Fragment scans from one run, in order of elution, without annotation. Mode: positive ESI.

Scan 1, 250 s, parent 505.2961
70.069 227
86.101 81
136.084 213
183.161 27
229.169 999
230.172 120
249.175 48
277.172 31

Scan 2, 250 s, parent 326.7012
70.069 999
72.085 368
86.101 569
110.078 198
116.077 530
130.057 190
147.085 211
169.144 196
185.177 535
197.141 151
209.115 134
213.173 285
227.117 144
244.145 861

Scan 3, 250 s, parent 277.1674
70.069 915
86.101 999
87.060 105
87.105 50
125.078 121
167.092 156
183.161 146
184.119 63
195.090 65
211.157 78
212.117 242
229.169 207
239.155 48
254.184 67

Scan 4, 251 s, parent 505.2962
70.069 244
86.101 92
136.084 244
183.161 30
229.169 999
230.172 118
249.176 52
277.172 30

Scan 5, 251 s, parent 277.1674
70.069 868
86.101 999
87.060 89
87.105 58
125.078 102
132.110 52
167.092 149
183.160 175
184.121 63
195.089 80
211.157 90
212.116 271
229.169 232
254.185 86

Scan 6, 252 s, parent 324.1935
70.069 615
72.085 113
86.102 416
110.078 387
116.078 999
136.095 110
166.071 139
181.120 155
185.177 136
192.089 180
196.138 83
209.116 377
244.144 247
322.208 233

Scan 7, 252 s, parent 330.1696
70.069 999
72.085 246
84.085 75
86.101 94
102.061 86
120.088 236
143.126 164
148.069 190
171.123 163
217.147 205
227.117 81
245.130 541
246.135 82
268.182 141

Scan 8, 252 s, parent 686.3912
70.069 383
86.102 233
112.094 252
157.118 216
169.119 319
197.116 446
215.153 295
229.169 863
230.128 999
243.150 959
413.257 350
573.352 272
669.415 201
684.436 452

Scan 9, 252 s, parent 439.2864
70.069 771
86.101 360
98.066 98
110.078 55
116.078 154
126.063 58
183.161 424
184.164 49
211.157 385
212.160 49
229.169 999
230.173 103
324.249 154
326.228 253

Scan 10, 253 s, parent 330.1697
70.069 999
72.085 275
84.049 74
102.061 93
120.088 217
130.057 79
143.127 185
148.069 174
171.123 163
217.148 230
227.117 93
245.130 624
246.135 97
268.183 181

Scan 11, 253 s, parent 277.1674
70.069 902
86.102 999
87.061 68
87.106 85
125.079 140
136.084 58
167.092 141
183.161 135
184.120 67
195.089 80
211.157 62
212.116 265
229.169 176
254.185 78

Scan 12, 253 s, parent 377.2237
70.069 999
72.085 183
86.101 295
120.073 159
120.088 500
169.144 109
185.176 286
213.174 235
216.102 80
217.147 139
229.169 664
245.144 172
278.174 104
345.199 140

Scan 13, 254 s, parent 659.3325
70.069 293
120.088 46
143.127 35
169.108 56
171.123 67
217.147 321
218.151 44
245.129 999
246.132 121
268.183 50
392.207 41
415.260 83
489.266 263
490.269 67

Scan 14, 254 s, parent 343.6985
70.069 999
71.072 49
86.101 72
112.093 180
120.088 59
127.094 85
155.091 88
169.119 191
186.147 115
197.116 86
214.143 261
229.169 666
230.172 87
278.173 66

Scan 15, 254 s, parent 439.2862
70.069 881
86.101 420
98.066 125
110.078 61
116.078 220
126.063 82
183.161 614
184.164 62
211.157 546
212.161 58
229.169 999
230.172 105
324.249 219
326.229 277

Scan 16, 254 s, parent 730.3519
70.069 488
129.110 153
147.122 188
155.091 99
217.147 419
226.170 164
244.181 999
245.143 84
245.184 118
284.142 248
340.155 152
514.320 94
727.444 80
728.448 127

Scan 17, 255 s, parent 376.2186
70.069 999
72.085 98
86.102 243
110.078 88
116.077 71
120.088 712
183.161 70
185.177 143
213.173 116
217.147 180
229.169 964
230.172 128
245.144 296
345.199 79

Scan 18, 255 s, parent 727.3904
70.069 336
86.101 118
129.110 169
155.091 293
186.135 205
217.148 165
226.170 82
244.181 371
256.146 113
284.142 999
285.146 126
369.238 178
397.235 174
514.321 273

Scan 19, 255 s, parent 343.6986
70.069 999
71.072 52
86.102 54
112.094 197
120.088 71
127.094 88
155.091 88
169.119 214
186.147 117
197.116 100
214.144 290
229.169 764
230.172 92
278.173 76

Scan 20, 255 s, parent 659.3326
70.069 279
120.088 38
143.127 32
169.108 47
171.123 59
217.147 295
218.151 41
245.129 999
246.132 110
268.183 47
392.207 39
415.260 87
489.266 277
490.270 70

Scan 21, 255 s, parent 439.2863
70.069 999
86.102 487
98.066 121
110.078 62
116.078 312
126.063 85
183.161 700
184.165 73
211.158 555
212.161 76
229.169 952
230.172 107
324.249 300
326.229 269

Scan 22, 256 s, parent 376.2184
70.069 837
86.101 144
103.061 51
110.078 50
116.077 49
120.088 623
121.091 61
183.161 56
185.176 49
217.147 193
229.169 999
230.173 117
245.144 256
246.147 49

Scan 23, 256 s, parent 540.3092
70.069 479
86.102 245
129.110 158
147.086 237
169.144 141
183.161 123
185.177 114
200.152 222
213.173 154
215.153 483
226.170 167
244.145 999
245.148 187
434.270 234

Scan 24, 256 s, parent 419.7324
70.069 760
72.085 121
86.102 162
110.078 523
136.084 719
155.091 214
183.161 183
217.147 180
230.128 999
235.159 393
245.143 119
263.156 204
288.698 226
365.243 134

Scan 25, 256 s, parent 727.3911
70.069 396
86.102 145
129.110 251
155.091 274
186.136 219
217.147 262
226.169 120
229.170 108
244.181 607
284.142 999
285.146 150
369.237 183
397.234 192
514.320 312

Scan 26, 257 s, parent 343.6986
70.069 999
71.073 53
112.094 195
120.088 72
127.095 87
155.091 84
169.119 217
186.147 123
197.116 95
214.144 286
217.148 51
229.169 778
230.173 99
278.174 82

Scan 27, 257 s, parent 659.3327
70.069 262
120.088 40
143.127 30
169.108 46
171.124 61
217.147 289
218.151 41
245.129 999
246.133 111
268.183 47
392.208 39
415.261 86
489.267 261
490.270 72

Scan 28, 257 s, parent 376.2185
70.069 942
71.072 51
86.102 92
103.061 46
110.078 41
116.078 38
120.088 725
121.091 55
183.161 55
217.148 158
229.169 999
230.173 108
245.144 280
246.147 41

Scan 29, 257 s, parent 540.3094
70.069 359
86.102 123
129.110 105
147.086 218
169.144 93
200.152 114
203.098 72
213.173 71
215.153 277
226.170 192
228.149 84
244.145 999
245.148 151
434.270 106

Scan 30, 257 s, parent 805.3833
70.069 165
126.063 80
195.125 93
226.133 372
251.138 295
279.135 150
313.171 75
315.188 68
323.193 191
410.231 71
428.243 162
430.258 339
527.317 999
528.320 239

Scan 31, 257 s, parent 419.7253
70.069 745
86.101 165
110.078 196
120.088 87
136.084 262
155.091 255
183.161 181
213.101 126
217.148 203
230.128 999
231.131 125
235.159 130
245.144 128
365.243 165

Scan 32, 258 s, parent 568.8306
70.069 214
86.102 75
129.110 84
133.070 47
198.136 38
213.101 87
226.133 197
228.185 47
230.129 999
231.131 108
243.151 45
244.145 54
339.226 90
468.278 102

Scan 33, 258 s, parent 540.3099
70.069 300
86.102 115
129.111 72
147.086 242
169.145 69
175.102 64
200.152 101
203.098 63
215.153 205
226.134 67
226.170 194
244.145 999
245.147 120
434.270 90

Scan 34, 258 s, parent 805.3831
70.069 142
195.126 87
226.133 366
251.138 281
279.134 174
313.172 88
315.188 93
323.193 202
410.231 75
428.243 134
430.258 391
431.262 70
527.318 999
528.321 233

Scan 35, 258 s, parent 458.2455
70.069 999
86.102 356
104.059 222
110.078 230
112.094 354
116.078 198
129.110 251
136.085 210
169.119 409
197.117 197
197.141 189
229.169 351
263.157 241
430.284 302

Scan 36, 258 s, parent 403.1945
70.069 978
72.085 414
84.050 419
101.077 335
104.059 449
110.078 308
116.077 321
118.093 598
120.088 349
205.131 999
206.113 306
251.138 819
279.135 382
323.193 443

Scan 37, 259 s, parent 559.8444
70.069 151
86.102 39
126.063 42
147.086 31
171.160 47
195.125 34
199.157 34
242.166 37
244.145 115
263.156 590
264.159 112
360.216 999
361.219 250
362.222 40

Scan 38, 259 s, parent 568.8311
70.069 212
72.085 37
86.102 55
129.111 69
133.069 43
213.101 81
226.134 182
228.186 44
230.128 999
231.132 114
243.152 34
329.204 32
339.225 83
468.277 99

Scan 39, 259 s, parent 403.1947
70.069 855
72.085 400
84.049 408
101.077 315
104.059 422
110.078 281
116.078 288
118.094 681
120.088 377
205.131 999
206.113 355
251.138 797
279.135 365
323.193 514

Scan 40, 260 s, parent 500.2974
70.069 715
72.085 242
86.102 439
110.078 616
169.144 583
185.177 432
197.142 239
213.174 413
215.153 316
226.134 217
229.170 418
394.253 999
394.754 442
498.362 280

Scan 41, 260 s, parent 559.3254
70.069 123
72.085 23
126.063 38
171.160 41
195.126 34
199.157 33
242.166 20
244.146 59
263.156 573
264.160 96
360.216 999
361.219 218
362.224 26

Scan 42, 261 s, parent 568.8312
70.069 184
72.085 33
86.102 51
129.110 63
133.069 42
213.101 92
226.134 178
228.186 42
230.128 999
231.132 105
243.151 31
329.204 38
339.224 76
468.277 95

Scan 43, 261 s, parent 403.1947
70.069 850
72.085 442
84.050 426
101.077 294
104.059 407
110.078 280
118.094 630
120.088 382
205.131 999
206.113 260
212.153 260
251.138 836
279.135 358
323.193 491

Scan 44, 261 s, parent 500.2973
70.069 696
72.085 275
86.102 452
110.078 571
155.092 200
169.144 627
185.177 397
197.141 225
213.173 422
215.153 376
229.169 430
394.253 999
394.755 436
498.362 358

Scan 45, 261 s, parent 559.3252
70.069 120
72.085 23
126.063 44
171.160 51
183.161 22
195.125 35
199.157 31
244.145 32
263.156 591
264.160 92
360.215 999
361.219 219
362.221 29

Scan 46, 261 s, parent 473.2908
70.069 287
86.102 999
102.061 104
110.078 74
120.088 61
129.110 70
183.161 105
211.158 59
215.153 287
229.169 330
231.185 579
232.189 71
243.150 509
356.241 268

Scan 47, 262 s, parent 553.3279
70.069 133
86.102 56
126.063 33
141.111 22
155.128 40
183.125 32
200.152 160
228.149 33
229.169 527
230.173 59
325.208 45
326.229 999
327.232 172

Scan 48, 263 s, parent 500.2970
70.069 999
72.085 376
86.101 709
110.078 665
155.091 376
169.144 776
185.177 427
197.141 356
213.173 424
215.153 723
229.169 633
394.252 891
394.755 436
498.361 779

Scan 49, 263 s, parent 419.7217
70.069 626
86.102 107
110.078 94
127.095 62
136.084 110
155.091 251
183.161 129
213.101 86
217.147 184
230.128 999
231.132 103
245.144 105
337.246 65
365.243 127

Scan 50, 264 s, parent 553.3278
70.069 132
86.102 58
126.063 35
141.111 23
155.128 42
183.124 33
200.152 173
228.149 34
229.170 566
230.173 65
325.209 45
326.229 999
327.232 176

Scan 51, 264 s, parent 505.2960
70.069 207
86.102 66
136.084 198
183.161 20
229.169 999
230.173 118
249.176 48
277.172 32

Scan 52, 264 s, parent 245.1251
70.069 542
98.066 240
103.060 87
120.088 999
121.091 67
126.087 40
131.058 41
137.080 29
148.085 29
153.076 83
154.083 757
155.087 72
172.123 110
217.148 132

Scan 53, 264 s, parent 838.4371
70.069 121
155.091 205
183.161 252
211.158 77
217.147 164
230.129 664
244.145 120
245.145 225
252.151 290
337.246 999
338.249 188
365.243 754
366.246 130
594.364 202

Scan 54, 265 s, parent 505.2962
70.069 232
86.102 81
136.084 230
183.161 24
229.169 999
230.173 122
249.176 49
277.173 33

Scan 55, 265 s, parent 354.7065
70.069 999
86.065 451
86.101 723
88.081 480
97.107 488
105.108 213
110.078 367
114.062 326
125.104 401
131.089 552
229.168 242
267.166 452
345.728 646
346.229 276

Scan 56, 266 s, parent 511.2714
70.069 780
72.085 307
86.101 306
110.078 428
116.078 173
143.127 414
171.124 272
215.153 205
226.133 380
229.169 587
233.144 305
413.771 262
426.252 999
426.754 496

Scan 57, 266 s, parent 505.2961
70.069 242
86.102 85
136.084 246
137.088 21
183.161 28
229.170 999
230.173 150
249.176 61
277.173 39

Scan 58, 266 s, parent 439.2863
70.069 999
71.073 44
86.102 570
98.066 111
116.078 431
126.063 69
183.161 945
184.164 107
211.158 548
212.162 60
229.170 329
324.249 423
325.253 91
326.228 137

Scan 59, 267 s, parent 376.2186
70.069 841
71.072 37
86.102 76
103.061 38
120.088 683
121.091 56
173.140 46
183.161 42
217.147 158
229.169 999
230.173 117
244.144 60
245.145 281
246.148 41

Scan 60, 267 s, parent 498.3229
70.069 707
72.085 122
86.102 405
127.094 204
143.127 234
155.091 229
169.144 219
171.123 142
183.161 126
215.153 999
216.156 121
229.170 122
272.178 136
328.245 193

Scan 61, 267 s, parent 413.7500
70.069 710
84.049 356
84.086 288
86.102 999
102.061 300
110.078 434
115.094 258
116.078 479
129.110 698
132.110 662
198.137 218
226.134 509
228.186 234
243.150 267

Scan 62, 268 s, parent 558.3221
70.069 257
72.085 45
98.066 34
126.063 56
171.160 58
195.125 24
199.157 24
263.157 606
264.160 90
360.215 999
361.219 209
453.804 26

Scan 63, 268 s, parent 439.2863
70.069 866
86.102 525
98.066 104
104.059 55
116.078 410
126.063 62
183.161 999
184.164 122
211.158 649
212.161 70
229.169 321
324.250 572
325.254 95
326.230 168

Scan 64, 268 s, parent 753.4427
70.069 116
86.102 71
147.086 130
169.144 127
173.140 123
197.141 66
201.136 235
211.158 79
212.117 104
229.169 216
244.145 999
245.148 129
440.280 164
751.416 78

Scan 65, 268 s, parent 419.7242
70.069 719
86.102 164
110.078 350
136.084 553
155.091 251
183.160 229
217.148 192
230.128 999
231.132 113
235.159 296
245.145 131
263.156 158
288.698 228
365.242 134

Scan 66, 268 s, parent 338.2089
70.069 396
86.102 201
110.078 430
116.078 999
117.081 73
120.088 64
136.070 98
166.071 214
204.137 67
209.153 77
210.155 63
220.122 103
237.149 263
336.191 53

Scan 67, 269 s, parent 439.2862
70.069 801
71.072 40
86.102 506
98.066 109
116.078 380
126.063 68
183.161 999
184.164 102
211.158 559
212.160 59
229.169 260
324.249 479
325.252 95
326.228 139

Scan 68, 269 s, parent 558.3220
70.069 199
72.085 33
98.066 26
126.063 46
171.160 53
195.126 20
263.156 512
264.159 75
296.216 22
360.215 999
361.218 200

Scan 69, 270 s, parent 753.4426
70.069 248
86.102 158
147.086 130
169.144 151
173.140 118
184.120 105
197.141 96
201.136 236
211.158 92
212.117 437
229.170 717
244.145 999
245.148 145
440.280 285

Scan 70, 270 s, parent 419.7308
70.069 713
86.102 144
110.078 514
116.078 118
136.084 896
155.091 284
183.161 281
211.158 139
217.148 198
230.129 999
235.159 511
263.157 256
288.698 395
365.243 118

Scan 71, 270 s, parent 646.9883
70.069 338
86.102 201
104.059 305
120.088 335
183.161 295
211.158 225
217.150 308
331.183 263
340.155 440
343.220 223
428.242 574
447.254 396
644.383 288
645.374 999

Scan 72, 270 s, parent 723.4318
70.069 124
86.102 99
143.127 71
147.086 144
169.145 157
171.124 155
197.141 73
211.158 103
229.170 85
244.145 999
245.147 128
268.183 64
284.215 70
440.280 139

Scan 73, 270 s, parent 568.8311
70.069 172
86.102 39
129.110 60
133.069 47
198.137 30
213.101 93
226.134 180
228.185 41
230.128 999
231.131 102
329.203 40
339.226 101
468.277 133
469.281 32

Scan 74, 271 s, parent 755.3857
70.069 220
86.102 180
167.092 99
184.120 153
212.116 606
229.169 999
230.173 108
244.145 159
309.168 83
343.221 73
344.205 78
440.279 324
441.283 72
753.501 74

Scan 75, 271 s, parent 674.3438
70.069 691
120.088 502
166.072 285
183.161 324
211.158 314
217.147 516
220.122 222
226.133 406
229.169 255
237.150 999
245.145 241
350.242 433
430.258 212
527.317 242

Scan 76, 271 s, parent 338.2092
70.069 328
86.102 199
110.078 434
116.078 999
117.081 59
138.075 40
164.129 60
166.072 227
209.153 68
210.155 65
220.123 118
233.156 39
237.150 301
261.151 36

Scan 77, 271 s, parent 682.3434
70.069 598
101.078 245
110.078 704
183.161 412
207.137 290
211.157 256
229.170 253
230.128 999
235.135 462
243.149 733
266.143 269
296.179 207
356.242 325
363.201 277

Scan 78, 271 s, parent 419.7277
70.069 611
86.101 91
110.078 131
136.084 176
155.091 251
183.161 182
213.100 94
217.148 184
230.128 999
231.131 105
235.159 107
245.144 103
288.698 99
365.242 129

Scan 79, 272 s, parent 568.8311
70.069 173
86.102 35
129.110 63
133.069 45
198.137 30
213.101 91
226.133 184
228.185 43
230.128 999
231.131 109
329.203 41
339.225 105
468.277 151
469.280 35

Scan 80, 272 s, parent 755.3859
70.069 204
86.102 183
167.092 99
184.120 152
212.117 596
229.169 999
230.128 112
230.173 105
309.167 76
343.220 70
344.205 74
440.279 331
441.282 70
568.875 87

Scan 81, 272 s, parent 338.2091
70.069 306
86.102 184
110.078 390
116.078 999
117.081 67
138.075 35
164.128 52
166.072 248
209.153 74
210.156 54
220.122 113
233.156 38
237.150 292
238.153 42

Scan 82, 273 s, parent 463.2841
70.069 245
72.085 267
86.102 999
102.061 150
115.093 159
118.094 617
129.110 473
198.137 147
226.133 684
228.186 195
231.185 363
339.225 221
348.231 171
404.775 128

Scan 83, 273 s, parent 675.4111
70.069 151
110.078 115
116.078 108
120.088 72
166.072 309
183.161 330
209.153 143
211.158 342
220.123 238
229.170 111
237.150 999
238.154 115
350.242 473
351.245 79

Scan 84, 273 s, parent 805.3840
70.069 201
126.063 81
195.125 105
226.134 384
251.138 290
279.135 148
313.171 78
315.188 83
323.193 233
410.230 89
428.243 146
430.258 366
527.318 999
528.321 239

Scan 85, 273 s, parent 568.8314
70.069 168
86.102 36
129.110 60
133.069 48
213.101 96
226.133 183
228.185 43
230.128 999
231.131 111
243.152 29
329.203 39
339.225 107
468.277 161
469.280 40

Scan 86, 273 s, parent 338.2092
70.069 390
86.102 190
110.078 444
116.078 999
117.082 55
138.075 46
164.128 59
166.072 251
209.153 106
210.155 59
220.122 130
233.155 43
237.150 321
238.154 43

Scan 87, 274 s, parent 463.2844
70.069 239
72.085 305
84.049 143
84.086 163
86.102 999
115.093 179
118.094 703
129.110 531
198.136 187
226.133 840
228.185 275
231.186 353
339.225 233
348.231 191

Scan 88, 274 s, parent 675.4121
70.069 212
86.101 87
110.078 108
116.078 135
166.072 318
183.161 340
209.153 164
211.158 322
220.122 256
229.169 136
237.150 999
238.153 124
350.242 455
675.410 173

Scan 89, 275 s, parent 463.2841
70.069 217
72.085 256
86.102 999
102.061 155
115.094 180
118.093 670
129.110 506
198.137 196
226.133 805
228.185 249
231.185 342
339.226 197
348.231 197
404.777 165

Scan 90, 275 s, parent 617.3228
70.069 493
86.102 107
120.088 183
127.094 523
155.091 616
183.161 999
211.158 337
217.148 132
219.148 115
244.145 92
245.147 121
284.157 206
316.208 528
341.205 144

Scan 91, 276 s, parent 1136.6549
226.133 197
339.225 276
468.277 492
581.368 439
582.371 129
680.442 607
681.447 209
695.454 143
808.545 275
809.550 121
907.620 999
908.624 517
909.564 151
909.623 126

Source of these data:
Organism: Burkholderia
MS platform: impact
Extract: solid-phase extraction
Strain: Burkholderia cenocepacia J2315 hmgA variant
Time: 48 h
Medium: LB
Genotype: hmgA variant
Project: Burkholderia trimethoprim LB
Repository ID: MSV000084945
